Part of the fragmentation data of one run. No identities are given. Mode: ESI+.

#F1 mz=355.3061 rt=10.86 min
95.088  7 / 105.039  7 / 107.088  5 / 109.101  14 / 119.084  5 / 123.123  6 / 135.113  4 / 137.133  4 / 149.134  5 / 163.152  5 / 171.116  4 / 175.148  4 / 179.175  4 / 205.201  4 / 213.157  4 / 217.159  5 / 353.287  33 / 355.303  100

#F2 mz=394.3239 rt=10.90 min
107.084  12 / 133.101  17 / 135.114  15 / 137.132  21 / 145.108  20 / 151.154  13 / 163.055  20 / 176.158  16 / 177.169  17 / 189.039  13 / 189.165  14 / 191.184  14 / 195.119  16 / 201.177  13 / 261.170  13 / 391.303  39 / 392.305  100 / 394.320  49

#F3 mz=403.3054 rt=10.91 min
95.085  6 / 107.082  6 / 121.102  6 / 123.115  7 / 157.097  7 / 159.117  5 / 163.056  8 / 173.136  6 / 175.153  7 / 177.073  8 / 187.057  6 / 187.147  6 / 299.272  6 / 353.332  6 / 365.286  13 / 401.284  68 / 401.341  20 / 403.303  100

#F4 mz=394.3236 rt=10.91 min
109.102  12 / 131.090  14 / 147.119  15 / 149.023  11 / 161.141  12 / 169.018  16 / 175.151  14 / 178.168  11 / 191.175  17 / 201.119  15 / 259.247  13 / 266.181  13 / 286.256  14 / 287.269  25 / 309.262  17 / 391.305  70 / 392.308  100 / 394.320  88

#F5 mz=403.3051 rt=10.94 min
79.885  4 / 143.084  6 / 147.114  5 / 157.096  6 / 175.057  4 / 175.150  7 / 187.147  5 / 217.104  5 / 227.180  8 / 229.197  6 / 233.138  5 / 274.283  5 / 365.283  17 / 384.317  5 / 400.270  9 / 401.287  54 / 401.337  20 / 403.303  100

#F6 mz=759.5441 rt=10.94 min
134.046  16 / 180.027  18 / 198.040  25 / 215.069  11 / 355.298  23 / 362.228  16 / 377.285  18 / 379.304  24 / 381.311  25 / 389.281  14 / 390.287  15 / 391.297  21 / 392.307  13 / 393.316  16 / 403.306  16 / 415.294  12 / 757.595  15 / 759.539  100

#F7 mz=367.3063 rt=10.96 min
95.085  5 / 105.067  6 / 107.083  3 / 109.103  6 / 123.115  4 / 131.080  3 / 135.115  4 / 137.131  4 / 161.102  4 / 177.166  5 / 183.115  4 / 189.130  4 / 191.183  3 / 205.195  3 / 261.267  4 / 317.321  4 / 365.286  53 / 367.302  100

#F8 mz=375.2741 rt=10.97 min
105.069  28 / 117.067  16 / 133.099  29 / 146.111  18 / 147.124  20 / 149.023  22 / 149.045  35 / 159.118  23 / 163.058  26 / 175.055  26 / 177.077  29 / 177.161  19 / 189.078  38 / 191.118  19 / 217.161  20 / 262.171  18 / 372.325  19 / 375.273  100

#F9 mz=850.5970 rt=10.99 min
238.256  20 / 256.266  38 / 286.278  11 / 287.278  11 / 457.349  10 / 481.319  15 / 483.333  12 / 507.511  13 / 524.504  99 / 525.508  48 / 526.506  14 / 542.517  66 / 543.518  25 / 700.533  14 / 718.548  100 / 719.548  44 / 847.544  12 / 848.676  10

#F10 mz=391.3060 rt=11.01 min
95.087  10 / 107.087  6 / 109.102  10 / 121.100  5 / 123.118  6 / 133.100  6 / 135.116  9 / 147.118  7 / 149.024  7 / 149.131  14 / 151.151  5 / 163.059  7 / 163.147  6 / 175.057  5 / 177.073  6 / 215.178  5 / 389.285  34 / 391.304  100

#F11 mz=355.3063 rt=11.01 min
112.124  5 / 119.088  7 / 123.113  4 / 129.071  5 / 161.098  4 / 193.202  4 / 201.128  5 / 217.164  6 / 249.253  4 / 268.749  5 / 302.728  5 / 304.292  4 / 313.291  8 / 331.304  9 / 337.291  7 / 339.307  5 / 353.286  28 / 355.304  100

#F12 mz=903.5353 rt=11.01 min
381.319  12 / 479.240  11 / 491.336  10 / 494.267  14 / 513.389  10 / 527.378  13 / 533.479  11 / 566.290  35 / 567.295  37 / 568.299  11 / 569.315  11 / 675.345  11 / 701.404  13 / 703.383  64 / 704.387  49 / 872.499  14 / 901.505  10 / 903.523  100

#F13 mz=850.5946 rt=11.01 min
137.130  7 / 238.255  12 / 256.264  21 / 286.272  15 / 402.291  6 / 467.348  10 / 476.363  7 / 506.491  18 / 524.505  100 / 525.508  32 / 526.513  6 / 542.514  69 / 542.568  7 / 543.511  18 / 544.521  7 / 718.546  46 / 719.552  25 / 720.546  10

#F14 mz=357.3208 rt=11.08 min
95.086  6 / 101.044  4 / 107.084  3 / 109.101  6 / 111.116  6 / 119.050  4 / 123.114  9 / 137.138  5 / 147.085  4 / 148.081  3 / 171.118  3 / 175.112  3 / 245.202  4 / 257.193  4 / 287.762  5 / 337.296  6 / 355.303  71 / 357.320  100

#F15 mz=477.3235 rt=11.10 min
147.113  5 / 151.149  5 / 153.054  7 / 175.057  5 / 185.095  5 / 205.109  5 / 365.197  6 / 377.289  6 / 379.304  11 / 381.313  7 / 435.271  12 / 437.283  16 / 438.286  6 / 439.305  5 / 455.301  7 / 474.359  7 / 475.323  8 / 477.319  100

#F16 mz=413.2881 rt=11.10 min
109.101  7 / 116.092  7 / 135.116  6 / 147.111  6 / 157.101  7 / 170.108  6 / 187.107  6 / 191.090  6 / 229.195  6 / 259.150  6 / 299.177  6 / 319.722  6 / 369.309  8 / 391.011  8 / 411.215  9 / 411.271  30 / 411.345  11 / 413.285  100

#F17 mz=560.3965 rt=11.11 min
133.064  20 / 151.074  17 / 161.106  15 / 179.071  29 / 197.079  46 / 239.088  13 / 257.101  16 / 337.139  13 / 369.235  17 / 391.212  19 / 448.272  22 / 451.223  13 / 541.397  13 / 557.333  15 / 557.412  20 / 558.371  81 / 558.469  16 / 560.392  100

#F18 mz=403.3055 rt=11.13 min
109.101  7 / 135.114  6 / 147.111  5 / 149.040  6 / 149.133  7 / 161.129  7 / 163.058  10 / 175.146  5 / 189.073  5 / 189.167  6 / 203.093  6 / 203.176  5 / 243.210  7 / 259.243  5 / 356.344  5 / 365.283  5 / 401.286  40 / 403.302  100

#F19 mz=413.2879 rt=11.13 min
149.131  4 / 161.036  10 / 161.097  5 / 167.053  7 / 187.151  6 / 203.086  6 / 245.126  7 / 271.148  4 / 283.929  4 / 297.169  5 / 299.181  5 / 363.303  5 / 382.267  4 / 395.277  4 / 395.343  4 / 411.272  18 / 411.330  7 / 413.284  100

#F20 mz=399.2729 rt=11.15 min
159.122  11 / 161.130  19 / 173.097  10 / 177.168  12 / 187.146  10 / 189.067  12 / 191.181  19 / 199.142  11 / 255.209  16 / 273.174  15 / 327.303  9 / 329.267  9 / 353.317  10 / 379.318  9 / 383.276  15 / 396.336  10 / 397.339  36 / 399.268  100

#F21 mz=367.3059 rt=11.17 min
107.088  6 / 109.103  9 / 119.087  6 / 121.098  6 / 123.118  5 / 133.101  4 / 135.115  8 / 167.181  4 / 177.164  6 / 191.180  6 / 205.193  4 / 261.255  6 / 291.315  4 / 317.316  12 / 365.182  6 / 365.286  31 / 365.363  5 / 367.303  100

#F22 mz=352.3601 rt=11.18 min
95.083  5 / 109.100  6 / 111.115  8 / 149.132  11 / 163.148  13 / 218.894  7 / 303.303  8 / 313.288  7 / 317.308  8 / 350.171  6 / 350.345  12 / 352.358  100

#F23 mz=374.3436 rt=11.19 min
95.943  22 / 109.100  24 / 122.095  22 / 141.065  15 / 149.047  35 / 157.105  18 / 175.147  13 / 177.073  21 / 210.144  14 / 255.207  20 / 311.297  16 / 327.300  13 / 342.221  14 / 371.328  21 / 372.330  29 / 374.340  100

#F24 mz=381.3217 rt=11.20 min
95.083  5 / 107.085  6 / 109.101  9 / 121.101  8 / 123.115  7 / 131.085  6 / 137.130  4 / 147.118  8 / 149.132  5 / 161.132  6 / 163.152  4 / 177.163  6 / 191.181  4 / 203.177  4 / 205.195  5 / 219.209  4 / 379.303  70 / 381.318  100

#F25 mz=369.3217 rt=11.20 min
107.084  4 / 109.102  7 / 121.103  5 / 123.116  8 / 135.116  5 / 137.127  5 / 149.133  11 / 162.139  5 / 165.161  3 / 196.902  3 / 221.121  3 / 317.324  4 / 319.338  5 / 327.307  3 / 366.216  4 / 367.252  5 / 367.303  76 / 369.319  100

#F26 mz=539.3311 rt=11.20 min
135.083  3 / 139.110  3 / 146.119  13 / 163.108  4 / 191.142  3 / 199.112  3 / 236.129  7 / 259.239  3 / 283.188  4 / 289.134  28 / 290.130  7 / 441.321  4 / 501.396  3 / 510.325  3 / 536.383  4 / 536.481  4 / 537.370  8 / 539.327  100

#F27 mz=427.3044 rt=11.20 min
123.116  7 / 159.082  7 / 204.941  7 / 209.125  9 / 221.133  8 / 259.143  7 / 341.240  7 / 349.301  10 / 387.268  8 / 389.284  22 / 390.290  11 / 392.315  7 / 407.333  28 / 408.332  20 / 409.311  10 / 425.285  52 / 425.340  23 / 427.301  100

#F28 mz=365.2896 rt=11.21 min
95.083  42 / 97.101  28 / 107.086  58 / 109.104  37 / 135.114  49 / 137.128  39 / 141.077  50 / 149.135  60 / 163.152  38 / 205.189  45 / 207.213  35 / 247.244  33 / 315.308  39 / 317.319  43 / 318.330  36 / 363.270  80 / 363.353  51 / 365.290  100

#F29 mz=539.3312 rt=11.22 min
109.098  8 / 119.083  4 / 136.112  5 / 146.117  12 / 149.141  4 / 163.060  4 / 187.107  4 / 197.084  6 / 243.170  5 / 254.138  9 / 289.136  46 / 290.135  9 / 509.313  5 / 523.454  4 / 537.324  5 / 537.403  7 / 537.497  6 / 539.326  100

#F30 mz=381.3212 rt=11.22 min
95.084  8 / 107.084  7 / 109.102  6 / 121.103  6 / 123.117  3 / 135.116  4 / 137.132  8 / 147.118  4 / 149.130  4 / 161.133  5 / 163.149  8 / 217.191  5 / 233.226  4 / 273.262  5 / 329.318  5 / 331.341  6 / 379.303  71 / 381.319  100

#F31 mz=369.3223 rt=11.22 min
97.100  2 / 107.085  2 / 109.099  6 / 122.104  4 / 123.113  4 / 125.131  4 / 137.132  5 / 145.104  3 / 149.138  2 / 157.096  3 / 163.087  3 / 165.151  2 / 185.135  2 / 205.191  3 / 311.237  3 / 317.320  4 / 367.304  56 / 369.318  100

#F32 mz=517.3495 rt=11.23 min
109.064  4 / 205.103  4 / 293.094  82 / 294.098  13 / 349.156  31 / 350.162  10 / 405.218  100 / 406.223  32 / 407.230  8 / 419.335  4 / 447.357  4 / 461.282  18 / 462.288  5 / 463.299  4 / 471.361  5 / 497.363  4 / 515.421  11 / 515.512  4

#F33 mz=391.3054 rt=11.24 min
93.066  4 / 109.101  8 / 119.086  5 / 121.100  4 / 144.091  5 / 149.023  36 / 149.131  4 / 161.041  4 / 161.134  5 / 163.058  13 / 163.148  5 / 164.062  6 / 167.035  6 / 175.147  5 / 177.071  8 / 189.074  5 / 389.284  21 / 391.302  100

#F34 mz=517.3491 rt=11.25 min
183.112  5 / 245.072  5 / 293.094  100 / 294.099  24 / 295.100  7 / 349.157  29 / 350.164  9 / 405.219  93 / 406.220  29 / 416.292  6 / 417.320  8 / 461.282  21 / 462.284  13 / 463.278  7 / 499.371  5 / 515.367  12 / 515.417  5 / 517.348  8

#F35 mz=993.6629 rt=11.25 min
171.064  7 / 366.201  6 / 379.309  6 / 393.310  7 / 415.310  6 / 475.423  6 / 476.349  6 / 477.319  100 / 478.321  29 / 479.328  9 / 480.340  6 / 536.330  5 / 539.322  12 / 540.323  10 / 560.377  7 / 589.330  5 / 622.392  6 / 991.511  6

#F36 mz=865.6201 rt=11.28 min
153.058  12 / 256.267  15 / 300.283  13 / 413.271  17 / 473.342  13 / 474.349  34 / 476.357  16 / 477.319  100 / 478.320  40 / 479.347  12 / 500.353  12 / 538.518  54 / 539.517  29 / 556.531  49 / 557.538  15 / 732.567  31 / 733.561  14 / 865.616  52

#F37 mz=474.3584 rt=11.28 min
125.058  18 / 135.121  17 / 137.151  17 / 153.054  38 / 159.112  25 / 171.062  36 / 377.282  30 / 379.302  25 / 381.318  18 / 430.314  19 / 431.320  26 / 435.271  22 / 437.289  20 / 471.319  21 / 472.273  20 / 472.341  22 / 472.388  28 / 474.352  100

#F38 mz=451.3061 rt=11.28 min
119.080  7 / 136.114  8 / 137.062  7 / 171.062  10 / 208.096  10 / 209.145  7 / 210.112  17 / 228.121  7 / 411.271  12 / 412.271  13 / 413.080  7 / 413.272  100 / 414.276  12 / 423.788  8 / 431.301  18 / 449.289  14 / 449.344  12 / 451.307  23

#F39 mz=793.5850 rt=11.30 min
149.023  28 / 167.036  4 / 171.007  3 / 301.140  9 / 391.284  16 / 392.291  4 / 399.333  4 / 401.285  10 / 402.282  4 / 403.300  49 / 404.302  9 / 405.317  29 / 406.315  8 / 407.331  10 / 413.266  100 / 414.270  40 / 415.276  7 / 793.581  6

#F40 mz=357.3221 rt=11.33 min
109.102  6 / 111.119  4 / 137.132  3 / 147.085  3 / 155.111  4 / 159.115  4 / 221.228  5 / 339.307  4 / 341.313  3 / 355.222  3 / 355.303  23 / 357.318  100

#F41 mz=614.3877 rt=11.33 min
249.038  10 / 263.056  11 / 265.051  15 / 272.255  14 / 291.088  17 / 301.005  10 / 317.119  11 / 319.009  14 / 337.020  14 / 344.989  14 / 372.189  11 / 428.254  13 / 457.116  13 / 459.117  10 / 559.318  12 / 569.247  17 / 612.871  10 / 614.385  100

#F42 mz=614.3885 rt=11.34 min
105.033  10 / 149.023  12 / 249.039  12 / 259.004  10 / 263.058  16 / 279.162  12 / 291.087  16 / 300.998  26 / 319.010  27 / 326.981  15 / 344.990  18 / 346.986  10 / 372.185  10 / 457.113  13 / 459.114  11 / 569.243  21 / 571.241  10 / 614.386  100

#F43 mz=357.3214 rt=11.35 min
109.105  3 / 159.122  4 / 259.207  5 / 337.286  3 / 355.301  16 / 357.320  100

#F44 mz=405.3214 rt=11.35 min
119.088  6 / 123.114  6 / 135.120  8 / 147.122  7 / 149.020  9 / 161.039  9 / 163.058  7 / 163.149  6 / 175.054  6 / 177.165  6 / 190.074  5 / 205.195  7 / 215.182  5 / 217.198  5 / 355.333  7 / 356.339  5 / 403.302  80 / 405.318  100

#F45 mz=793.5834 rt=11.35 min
149.023  72 / 167.034  10 / 261.153  7 / 279.161  6 / 301.143  7 / 302.140  5 / 391.285  68 / 392.292  8 / 401.288  9 / 402.293  9 / 403.301  62 / 404.306  17 / 405.319  46 / 406.321  20 / 407.329  25 / 413.265  100 / 414.271  19 / 415.275  7

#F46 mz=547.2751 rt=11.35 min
371.204  7 / 401.275  7 / 461.257  6 / 462.196  12 / 462.231  8 / 473.200  11 / 476.231  9 / 487.246  11 / 488.239  8 / 489.247  7 / 505.255  9 / 519.269  11 / 519.365  8 / 531.371  7 / 544.459  9 / 545.385  13 / 545.477  16 / 547.272  100

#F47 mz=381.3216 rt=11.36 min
95.086  5 / 107.086  3 / 109.100  5 / 121.100  5 / 123.114  6 / 135.117  4 / 139.150  3 / 149.135  4 / 163.150  3 / 177.162  3 / 220.214  3 / 247.240  3 / 249.257  3 / 273.255  3 / 275.273  3 / 331.336  3 / 379.302  33 / 381.319  100

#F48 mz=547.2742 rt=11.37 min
146.118  10 / 159.110  17 / 447.219  24 / 447.252  9 / 473.192  19 / 476.221  16 / 487.217  9 / 488.216  17 / 488.256  10 / 504.249  18 / 505.261  9 / 516.248  13 / 517.264  12 / 520.275  10 / 521.300  12 / 544.460  9 / 545.465  13 / 547.271  100

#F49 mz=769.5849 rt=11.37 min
149.023  7 / 301.142  7 / 376.359  7 / 377.288  30 / 378.297  8 / 379.301  61 / 380.304  21 / 381.319  100 / 382.319  31 / 383.331  36 / 384.325  5 / 389.298  6 / 391.300  12 / 392.306  6 / 393.317  11 / 403.303  6 / 413.267  58 / 414.266  18

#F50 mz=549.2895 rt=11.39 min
434.245  4 / 435.256  15 / 436.256  7 / 447.218  10 / 448.223  5 / 461.229  9 / 473.198  9 / 474.198  4 / 475.204  5 / 476.228  4 / 476.260  5 / 489.261  5 / 504.247  4 / 520.241  6 / 521.291  15 / 522.297  7 / 547.271  41 / 549.285  100

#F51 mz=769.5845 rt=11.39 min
149.024  7 / 163.052  5 / 169.100  5 / 171.008  6 / 301.139  13 / 377.287  16 / 378.296  8 / 379.302  53 / 380.303  12 / 381.317  100 / 382.319  18 / 383.333  21 / 384.337  5 / 391.293  7 / 403.304  5 / 413.267  96 / 414.271  36 / 415.299  7

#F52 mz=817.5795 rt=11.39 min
189.027  4 / 301.141  18 / 391.289  6 / 413.267  100 / 413.342  4 / 414.270  24 / 415.273  4 / 417.317  4 / 425.283  11 / 427.296  27 / 428.300  16 / 429.240  52 / 429.315  24 / 430.245  14 / 430.324  7 / 431.342  8 / 815.570  4 / 817.575  5

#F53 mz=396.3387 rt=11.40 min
107.080  13 / 109.099  13 / 123.121  16 / 135.117  15 / 149.024  45 / 149.130  11 / 150.026  25 / 151.027  65 / 152.030  12 / 163.147  13 / 165.160  11 / 169.042  12 / 177.167  12 / 345.349  10 / 364.692  10 / 393.317  68 / 394.321  100 / 396.338  55

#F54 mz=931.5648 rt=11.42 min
381.315  6 / 413.264  18 / 507.276  9 / 522.298  6 / 541.362  6 / 545.473  7 / 549.286  19 / 551.304  7 / 563.262  9 / 594.316  16 / 595.324  31 / 596.335  10 / 731.415  41 / 732.412  23 / 733.421  8 / 882.518  6 / 899.528  7 / 931.554  100

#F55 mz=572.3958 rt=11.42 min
133.099  7 / 150.031  5 / 174.128  8 / 175.109  8 / 202.120  11 / 248.126  12 / 266.140  11 / 400.246  15 / 451.028  5 / 460.275  8 / 461.266  8 / 512.374  9 / 553.366  5 / 569.425  5 / 569.474  7 / 569.539  8 / 570.556  6 / 572.389  100

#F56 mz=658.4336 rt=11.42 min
95.082  6 / 109.097  8 / 192.073  7 / 228.135  18 / 246.148  15 / 274.146  22 / 292.152  21 / 374.156  9 / 426.251  7 / 427.269  8 / 434.173  8 / 486.282  12 / 547.308  9 / 595.319  7 / 598.406  23 / 655.461  10 / 656.603  7 / 658.430  100

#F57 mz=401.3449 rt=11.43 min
109.104  21 / 133.107  23 / 143.090  29 / 149.040  24 / 161.097  39 / 163.054  31 / 175.055  25 / 175.110  26 / 177.076  24 / 231.209  21 / 329.287  23 / 355.330  34 / 357.323  31 / 383.334  39 / 384.332  22 / 399.268  41 / 399.357  44 / 401.343  100

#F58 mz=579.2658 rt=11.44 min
204.153  6 / 329.197  6 / 420.229  13 / 421.233  12 / 422.244  6 / 477.260  8 / 503.241  39 / 504.250  11 / 505.240  8 / 507.273  16 / 535.267  28 / 536.277  16 / 537.268  9 / 552.275  7 / 577.364  9 / 577.423  6 / 577.521  8 / 579.259  100

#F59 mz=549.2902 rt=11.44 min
146.119  27 / 175.109  12 / 202.121  15 / 248.128  34 / 266.135  29 / 433.199  12 / 435.252  23 / 448.254  9 / 461.232  8 / 520.237  12 / 521.289  21 / 522.291  9 / 546.375  8 / 547.266  12 / 547.362  8 / 547.403  12 / 547.494  14 / 549.287  100

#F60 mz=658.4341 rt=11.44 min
147.079  6 / 201.130  6 / 218.165  5 / 228.137  6 / 229.122  6 / 230.153  5 / 246.151  6 / 256.136  10 / 257.229  5 / 274.144  20 / 275.144  5 / 292.157  9 / 293.164  8 / 310.168  5 / 314.142  6 / 486.284  9 / 599.413  8 / 658.429  100

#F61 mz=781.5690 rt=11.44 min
189.015  5 / 301.145  8 / 379.302  8 / 391.285  61 / 392.288  12 / 393.317  18 / 395.342  8 / 403.305  14 / 405.322  10 / 407.327  5 / 413.267  100 / 414.268  30 / 415.266  6 / 415.299  13 / 417.317  5 / 425.265  6 / 427.282  5 / 429.309  8

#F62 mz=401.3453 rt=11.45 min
145.104  24 / 157.096  21 / 161.039  20 / 161.129  20 / 172.124  26 / 175.055  25 / 175.115  30 / 189.127  20 / 189.162  27 / 231.204  20 / 257.187  34 / 271.209  21 / 339.343  20 / 366.330  23 / 383.328  54 / 385.341  24 / 399.270  27 / 401.345  100

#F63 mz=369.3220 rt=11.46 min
95.085  7 / 97.101  3 / 109.096  5 / 111.117  3 / 123.118  6 / 127.038  7 / 145.051  5 / 155.085  3 / 161.133  4 / 245.196  3 / 259.205  3 / 351.288  3 / 353.304  5 / 367.302  39 / 369.319  100

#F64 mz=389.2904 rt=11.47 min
121.030  5 / 121.099  3 / 129.070  3 / 136.123  4 / 149.024  100 / 150.028  8 / 151.056  8 / 167.034  12 / 168.027  3 / 175.059  3 / 177.073  6 / 189.072  4 / 231.121  3 / 279.163  4 / 341.317  4 / 380.224  3 / 387.339  4 / 389.287  19

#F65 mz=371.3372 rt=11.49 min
95.087  4 / 97.097  6 / 123.122  5 / 127.040  5 / 137.134  2 / 151.153  3 / 165.163  3 / 167.184  4 / 214.141  4 / 268.266  4 / 317.209  4 / 319.338  6 / 351.309  3 / 368.437  2 / 369.266  5 / 369.318  97 / 371.334  100

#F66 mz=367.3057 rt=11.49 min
95.087  8 / 109.099  19 / 123.116  15 / 137.135  11 / 159.084  7 / 181.195  10 / 221.228  8 / 319.336  11 / 322.202  10 / 353.336  8 / 367.303  100

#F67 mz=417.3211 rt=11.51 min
107.086  5 / 109.100  5 / 123.117  7 / 135.117  9 / 147.117  6 / 173.132  6 / 175.056  5 / 175.145  6 / 201.162  5 / 204.089  4 / 231.123  6 / 369.350  5 / 379.306  17 / 399.304  6 / 414.278  12 / 415.300  46 / 415.368  6 / 417.318  100

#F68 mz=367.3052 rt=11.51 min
95.085  17 / 109.104  10 / 111.115  20 / 114.050  9 / 125.134  19 / 141.984  13 / 149.133  10 / 157.107  11 / 221.189  12 / 221.221  8 / 309.153  12 / 365.176  21 / 365.302  9 / 367.305  100

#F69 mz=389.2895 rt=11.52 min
105.068  6 / 149.023  100 / 150.027  6 / 163.057  7 / 167.033  22 / 167.084  5 / 175.059  7 / 175.142  6 / 177.075  8 / 177.163  6 / 217.197  7 / 231.215  6 / 320.049  5 / 332.250  5 / 371.277  5 / 373.288  6 / 386.341  14 / 389.286  29

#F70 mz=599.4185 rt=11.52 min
143.062  10 / 146.119  12 / 159.122  9 / 160.115  9 / 175.113  8 / 204.105  8 / 285.264  9 / 321.214  9 / 357.301  9 / 553.408  9 / 585.445  10 / 596.441  10 / 596.499  10 / 597.312  8 / 597.393  14 / 597.503  9 / 597.575  10 / 599.414  100

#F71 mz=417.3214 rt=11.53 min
95.087  8 / 109.099  7 / 119.087  7 / 121.099  5 / 145.102  8 / 149.131  9 / 161.040  11 / 161.131  6 / 163.056  13 / 173.132  8 / 175.059  13 / 175.149  7 / 185.129  6 / 189.072  6 / 199.147  5 / 379.299  12 / 415.301  40 / 417.319  100

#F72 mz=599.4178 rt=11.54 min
109.100  11 / 151.115  7 / 175.109  10 / 249.172  8 / 329.244  7 / 331.197  7 / 347.223  10 / 531.340  7 / 548.168  7 / 557.476  7 / 578.479  7 / 596.317  12 / 596.416  8 / 597.342  8 / 597.405  12 / 597.453  9 / 597.502  12 / 599.415  100

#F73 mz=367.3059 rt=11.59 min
109.100  16 / 119.060  13 / 123.117  20 / 125.130  14 / 127.058  19 / 135.117  10 / 137.130  18 / 151.157  11 / 165.162  10 / 171.082  15 / 177.167  13 / 179.124  14 / 193.195  11 / 223.089  14 / 319.340  28 / 333.349  20 / 347.372  11 / 367.303  100

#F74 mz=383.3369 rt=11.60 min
89.904  3 / 95.086  4 / 108.090  5 / 109.104  3 / 110.103  4 / 123.115  4 / 135.117  4 / 137.129  4 / 151.145  4 / 191.178  4 / 261.255  4 / 262.277  3 / 277.289  5 / 331.342  6 / 333.352  4 / 380.302  6 / 381.319  99 / 383.334  100

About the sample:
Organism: Cyanobacteria
MS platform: maXis
Preparation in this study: Crude extracts of field-collected cyanobacteria analysed by LC-MS/MS on a Bruker maXis instrument.
Study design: A crude extract library of field-collected marine cyanobacteria from Panama and the Red Sea, profiled by LC-MS/MS for natural product discovery. Each run is a different field collection, with no designed comparison between groups.
Material: field-collected marine cyanobacteria crude extract
Method: maXis LC-MS/MS
Project: Marine Cyanobacteria of Panamanian and Red Sea Origin
